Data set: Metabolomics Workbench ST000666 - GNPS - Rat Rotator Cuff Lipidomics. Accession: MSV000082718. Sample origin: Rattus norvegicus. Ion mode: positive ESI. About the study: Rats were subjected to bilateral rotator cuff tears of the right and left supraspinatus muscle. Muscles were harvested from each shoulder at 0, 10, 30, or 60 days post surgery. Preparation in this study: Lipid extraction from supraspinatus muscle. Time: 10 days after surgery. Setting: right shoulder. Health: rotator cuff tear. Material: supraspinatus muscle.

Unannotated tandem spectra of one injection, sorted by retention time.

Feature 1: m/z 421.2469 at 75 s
weak | 59.063	176.107	199.073	238.218	256.992	269.003	293.009	296.955	311.022	338.963	338.978	340.276	352.237	352.269	352.310	361.144	399.279
medium | 299.166	335.278	399.249
strong | 421.243
very strong | 399.330

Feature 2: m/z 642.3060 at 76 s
weak | 146.981	184.072	195.037	196.039	329.003	343.195	361.278	371.059	372.060	383.253	463.195	502.333	506.339	526.248	566.240	566.446	582.290	640.291
strong | 507.248	642.309
very strong | 520.339	566.323

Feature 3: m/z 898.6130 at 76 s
weak | 177.113	291.232	335.254	343.195	371.065	372.058	479.188	507.249	523.212	526.273	582.284	599.513	601.516	642.185	642.359	642.520	881.589	895.804
medium | 520.341	566.320	642.308
very strong | 898.612

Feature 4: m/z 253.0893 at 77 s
weak | 88.938	134.978	152.989	253.089
strong | 59.064	116.968
very strong | 195.036

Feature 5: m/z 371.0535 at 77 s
weak | 59.064	116.967	149.129	159.028	183.101	184.854	193.158	219.206	234.998	268.954	273.220	309.320	310.995	319.306	353.308	353.323
medium | 291.229	329.008	337.312
strong | 355.322	371.052
very strong | 195.036

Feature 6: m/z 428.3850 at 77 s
weak | 136.063	237.223	255.210	272.970	301.302	326.973	356.325	371.279	373.315	373.332	387.009
medium | 289.946	309.318	319.304	336.298	373.354
strong | 195.035	337.309	371.051
very strong | 59.063	355.323	428.382

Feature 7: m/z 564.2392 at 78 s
weak | 146.980	195.035	203.173	330.286	337.272	360.138	361.239	367.199	391.978	442.306	502.398	542.278	542.376	542.414	564.232
strong | 361.274	442.354	472.345	483.246	502.297	503.186
very strong | 542.323

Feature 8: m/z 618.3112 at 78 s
weak | 361.279	367.191	424.345	435.254	442.350	472.350	483.244	499.213	500.159	502.299	503.187	542.320	558.166	558.293	559.167	559.229	564.233	596.397
medium | 184.073	618.317
very strong | 596.336

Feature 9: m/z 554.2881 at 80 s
weak | 145.102	184.073	354.279	411.975	426.348	464.315
medium | 424.343	482.325
strong | 554.288
very strong | 413.270

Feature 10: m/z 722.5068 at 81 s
weak | 247.206	291.233	554.294	568.335	568.375	662.206	705.483
medium | 184.073
strong | 722.503
very strong | 572.334

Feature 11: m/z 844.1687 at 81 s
weak | 184.073	247.206	291.234	335.256	397.269	555.143	568.339	579.338	614.165	617.177	722.189	722.232	722.380	722.425
medium | 705.478
strong | 572.336
very strong | 650.135	722.505	844.167

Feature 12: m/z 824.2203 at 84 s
weak | 247.206	291.230	491.287	499.158	544.335	557.159	570.354	571.180	572.185	616.172	617.176	634.177	634.256	634.287	634.372
medium | 617.427
strong | 634.453
very strong | 630.192	824.221

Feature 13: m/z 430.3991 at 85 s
weak | 217.016	218.020	352.167	371.272	372.055	376.315	412.096	412.207	412.266
strong | 412.341
very strong | 59.064	430.399

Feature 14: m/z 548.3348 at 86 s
weak | 337.276	502.331
medium | 548.335
strong | 184.074
very strong | 520.340

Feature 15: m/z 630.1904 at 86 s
weak | 436.282	502.333	505.230	513.142	531.375	548.280	548.405	557.166	570.274	571.173	572.335
medium | 184.074
strong | 548.334
very strong | 520.340	630.193

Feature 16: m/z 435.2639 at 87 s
weak | 176.108	221.189	235.208	269.170	289.172	291.301	309.317	319.321	336.322	336.335	355.338	372.056	393.013
medium | 301.291	319.298	324.286	337.308	355.321
strong | 307.264	435.266
very strong | 354.336	372.347

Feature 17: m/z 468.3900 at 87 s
weak | 195.038	286.142	301.292	324.201	337.309	355.297	372.062	372.248
medium | 176.105	177.116	269.168	283.175	307.263	319.304	336.326	355.324
strong | 324.288	354.339	451.365
very strong | 372.349	435.267	468.384

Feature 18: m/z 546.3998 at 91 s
weak | 89.061	133.086	147.080	165.091	177.112	209.116	221.140	247.205	291.233	332.333	335.257	359.208	365.270	398.326	403.234	506.283	506.310	528.344	544.675
medium | 184.073
strong | 529.373
very strong | 546.399

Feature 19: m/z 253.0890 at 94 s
weak | 88.938	134.979	152.988	253.088
strong | 59.064	116.969
very strong | 195.036

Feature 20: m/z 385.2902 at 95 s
weak | 59.063	149.024	177.109	177.118	235.203	253.091	256.958	257.250	260.997	270.968	297.033	333.285	338.973	351.284	351.298	368.318	380.210
medium | 195.035	195.122	380.336
strong | 385.293
very strong | 363.312

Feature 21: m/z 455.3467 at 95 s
weak | 149.021	195.124	282.275	314.271	363.258	380.337	380.354	390.976	408.394	414.295	419.318
medium | 59.064	271.126	314.285	385.296	408.371	455.350
strong | 271.154	363.311	414.326
very strong | 313.275	397.292

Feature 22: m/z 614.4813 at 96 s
weak | 184.072	247.204	313.281	314.278	315.180	356.298	371.232	397.296	454.318	458.386	497.350	543.387	555.164	555.188	556.439	597.446
medium | 441.320	458.348	498.347	614.477
strong | 556.304
very strong | 415.285

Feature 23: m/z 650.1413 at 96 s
weak | 177.113	184.074	315.180	385.296	414.331	455.343	458.325	496.154	556.436	591.134	597.443	614.347	615.784
medium | 441.325	458.349	498.352	555.165
strong | 415.286	556.304	614.479	650.141
very strong | 614.181

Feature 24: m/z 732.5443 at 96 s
weak | 455.350	458.347	496.148	498.355	591.124	597.444	614.299	650.199	650.272	650.416	715.503
medium | 184.075	441.324	497.352	555.170	556.303	614.489	650.397
strong | 415.284	650.137	732.547
very strong | 614.181

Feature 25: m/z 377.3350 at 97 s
weak | 149.021	151.098	232.965	232.982	258.996
medium | 98.973	274.973	277.007	319.304	377.340
strong | 256.964	319.284
very strong | 59.063

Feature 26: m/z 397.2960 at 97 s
weak | 59.062	292.997	319.150	335.033	377.244
medium | 59.066	165.094	292.978	295.036	296.192
strong | 149.024	256.962	274.980	319.280	337.081
very strong | 377.291	377.318	377.341	397.298

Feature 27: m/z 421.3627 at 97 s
medium | 175.141	256.961	256.998	271.148	277.018	292.982	295.036	314.000	319.004	319.298	338.967	377.301	386.253	397.300	397.314	403.339
strong | 274.976	377.343	404.257
very strong | 59.063	403.276	421.363

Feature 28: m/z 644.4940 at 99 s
weak | 313.275	478.332	554.394	627.461
medium | 184.073	644.493
very strong | 496.340

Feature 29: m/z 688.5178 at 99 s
weak | 177.111	184.072	221.140	257.246	419.255	459.280	478.306	478.328	518.313	554.394	630.188	644.250	644.308	644.367	644.412	670.398	671.491	671.511
medium | 627.463
strong | 644.494	688.518
very strong | 496.340

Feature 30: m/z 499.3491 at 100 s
weak | 59.062	104.106	105.110	106.111	163.014	185.076	186.078	187.082	240.269	315.281	316.290	332.330	346.272	419.251	422.265	425.260	478.271	481.336	497.768
medium | 184.073
strong | 478.329
very strong | 499.349

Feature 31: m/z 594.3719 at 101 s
weak | 162.946	180.957	186.077	313.205	313.276	339.223	431.184	524.431	535.237	592.423
medium | 104.107	419.188	449.199	459.248	475.214
strong | 478.260	518.321	534.285
very strong | 184.073	524.341	594.375

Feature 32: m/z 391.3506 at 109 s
weak | 116.968	146.874	148.888	167.034	184.072	214.955	232.965	250.993	269.007	279.159	286.895	308.171	322.873	330.958	348.974	373.062
medium | 196.040	197.041
strong | 149.023	195.036
very strong | 59.063	391.354

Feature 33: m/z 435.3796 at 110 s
weak | 184.072	187.037	195.035	195.122	195.136	214.159	311.019	374.997	375.114	375.194	391.338	408.339	408.360
very strong | 59.064	435.379

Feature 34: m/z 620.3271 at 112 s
weak | 162.949	195.038	321.208	339.222	339.283	445.206	449.202	475.203	475.221	504.278	520.718	535.284	560.200	560.303	592.512	594.271
medium | 504.346	594.309
strong | 184.073	594.375	620.328
very strong | 522.357

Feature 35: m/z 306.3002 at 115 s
weak | 57.073	71.087	85.102	89.060	99.118	107.070	113.133	211.204	277.018	283.267	300.130	306.303
medium | 252.270	264.270	289.272	300.291
very strong | 282.280

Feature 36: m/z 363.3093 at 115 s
weak | 195.120	251.045	282.288	301.294	303.188	303.215	321.229	333.299	354.908	355.231	355.252	363.305
medium | 319.288	336.326
very strong | 355.282

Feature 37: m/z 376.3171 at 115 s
weak | 251.042	251.050	261.001	282.275	301.290	303.220	311.015	314.949	315.986	333.289	335.171	337.299	355.224	363.176	363.215	363.291	363.323
medium | 319.285	321.228	336.325
strong | 376.321
very strong | 355.282

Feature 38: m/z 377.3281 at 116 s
weak | 57.073	71.086	274.975	299.189	321.237	333.228	334.183	335.030	340.202	355.317	363.247	363.320
medium | 59.063	195.124	256.965	319.289	335.169	336.327	337.208
strong | 319.193	377.325
very strong | 355.283

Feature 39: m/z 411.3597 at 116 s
weak | 59.064	150.027	195.122	269.003	274.979	293.003	299.166	311.016	319.199	319.298	336.326	337.209	338.969	355.280	394.229	399.256	399.398	411.366
medium | 394.352
strong | 377.326	399.310
very strong | 217.018

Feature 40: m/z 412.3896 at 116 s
weak | 60.070	195.123	218.021	269.007	299.161	311.004	319.202	336.329	337.203	355.287	376.311	377.263	394.356	399.254
strong | 377.329	399.309	412.389
very strong | 59.063	217.018

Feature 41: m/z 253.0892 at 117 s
weak | 88.937	134.979	152.989	217.019	253.088
strong | 59.063	116.969
very strong | 195.036

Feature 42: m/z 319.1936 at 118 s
weak | 56.966	57.074	89.062	133.099	151.100	171.117	214.954	217.019	239.000	253.088	256.968	263.175	274.951	274.973	279.118	280.263	298.153	298.176	298.246	298.275
very strong | 195.036	319.194

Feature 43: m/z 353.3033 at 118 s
weak | 146.873	148.890	149.133	151.097	195.036	232.984	250.995	269.001	293.003	301.282	311.015	319.282	319.308	332.275	336.338	337.209	353.308
medium | 319.194	335.291	336.324	350.326
very strong | 333.301

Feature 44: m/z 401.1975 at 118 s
weak | 59.064	184.856	234.996	269.029	310.992	311.036	336.304	355.071	371.340
medium | 269.003	319.303	329.006	335.299	336.320	337.205	350.326	371.255
strong | 319.196	401.197
very strong | 195.037	333.301	371.055

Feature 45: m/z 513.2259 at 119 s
weak | 104.107	187.080	250.997	269.000	337.207	401.347	494.345	502.238	502.387
medium | 184.073	185.076	186.078	195.036	319.195	333.299	371.054	401.192
strong | 443.253
very strong | 283.263	402.357	502.328	513.218

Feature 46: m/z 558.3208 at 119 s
weak | 195.032	250.992	269.002	287.015	337.204	401.197	502.299	502.395
medium | 184.072	185.077	186.077	319.187	443.260	495.346	502.332	512.362	558.318
strong | 283.264	402.360	417.300	513.221
very strong | 513.365

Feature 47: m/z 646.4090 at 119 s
weak | 186.077	269.001	283.263	319.208	335.289	443.256	495.369	512.355	548.330	564.374	586.295	622.362	622.482
medium | 402.355	502.327	513.225	558.316
strong | 417.298	513.362
very strong | 184.074	622.406	646.403

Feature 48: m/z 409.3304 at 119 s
medium | 57.073	71.088	85.102	149.096	163.074	179.106	191.107	205.120	219.137	233.152	237.149	251.160	265.174	279.204	293.210	307.226	321.241	373.307
strong | 151.076	165.089	177.091
very strong | 409.333

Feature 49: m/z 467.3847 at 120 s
weak | 149.062	195.101	219.135	233.154	243.172	265.180	321.244	335.254	373.306
medium | 151.074	163.076	165.092	177.091	179.106	191.107	205.120	251.168	279.194	391.318
strong | 59.063	467.383
very strong | 409.333

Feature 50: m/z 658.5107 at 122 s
weak | 327.292	492.344	508.746	568.407	617.179	641.482
medium | 184.073	658.510
very strong | 510.356

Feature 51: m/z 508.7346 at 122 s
weak | 239.146	364.263	395.258	421.351	438.382	448.992
medium | 284.295	420.289
strong | 266.285
very strong | 438.298

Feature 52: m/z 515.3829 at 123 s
weak | 59.063	364.268	364.282	367.294	420.312	421.358	438.371	448.995	456.276	456.304	508.390	508.408	508.434	508.467
medium | 266.285	284.297	420.283	508.366
strong | 515.377
very strong | 438.297

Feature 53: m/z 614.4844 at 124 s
weak | 104.107	177.111	271.262	315.292	327.221	415.256	433.202	451.220	463.215	473.265	489.230	492.275	532.337	554.314	555.166	592.342	597.456
medium | 548.302
strong | 614.481
very strong | 608.324

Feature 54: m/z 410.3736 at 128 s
weak | 149.023	317.284	335.295	369.211	393.229
medium | 352.322
strong | 59.064
very strong | 410.374

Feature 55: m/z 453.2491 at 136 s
weak | 259.281	266.285	295.194	296.201	332.213	355.279	377.200	393.173	411.174
medium | 217.017	239.148	313.205	314.209	337.205	378.204	393.230	438.292	453.254
strong | 259.064	319.194	438.379
very strong | 421.351

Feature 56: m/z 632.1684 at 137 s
weak | 217.016	313.201	393.171	393.233	453.338	453.374	511.225	572.156	614.150
medium | 184.074	259.065	319.193	337.206	421.353	453.246	453.317	471.223	513.239	572.217
strong | 471.193
very strong | 453.183	632.173

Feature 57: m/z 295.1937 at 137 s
weak | 56.967	59.063	71.955	101.109	116.968	134.980	139.050	152.989	195.014	195.963	196.042	197.087	211.118	214.158	238.249	253.170	256.160	256.195
medium | 256.264
strong | 195.036	237.082
very strong | 295.194

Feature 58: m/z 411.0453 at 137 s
weak | 59.063	232.984	256.264	295.300	310.168	331.218
medium | 195.035	237.083	295.195	411.045
strong | 313.204
very strong | 217.018

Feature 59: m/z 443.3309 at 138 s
weak | 195.035	237.083	256.260	281.216	327.218	331.215	355.246	411.165	411.293	411.324	411.372	429.188
medium | 295.194	411.047	443.333
strong | 313.204
very strong | 217.017

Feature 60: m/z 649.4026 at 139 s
weak | 146.986	184.074	195.035	319.195	337.204	341.307	341.334	393.231	505.214	506.361	524.332	546.259	589.097	589.303	608.389	620.161
strong | 487.280	524.372	649.408
very strong | 546.353

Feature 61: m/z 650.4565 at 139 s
weak | 319.195	337.214	341.306	393.175	393.237	487.243	506.356	545.182	546.312	546.416	555.151	587.187	589.187	589.222	589.307	590.393	614.182	648.340
medium | 487.281
strong | 524.372	546.354
very strong | 184.074

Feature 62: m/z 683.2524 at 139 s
weak | 146.874	232.985	250.994	324.907	342.920	360.940	393.232	463.030	487.067	487.273	524.375	546.353	614.164	649.437	649.480
medium | 184.074	649.399	650.133
strong | 427.011	445.022	683.254
very strong | 650.440

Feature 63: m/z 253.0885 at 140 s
weak | 88.937	134.978	152.990	217.018	253.089
medium | 116.968
strong | 59.064
very strong | 195.036
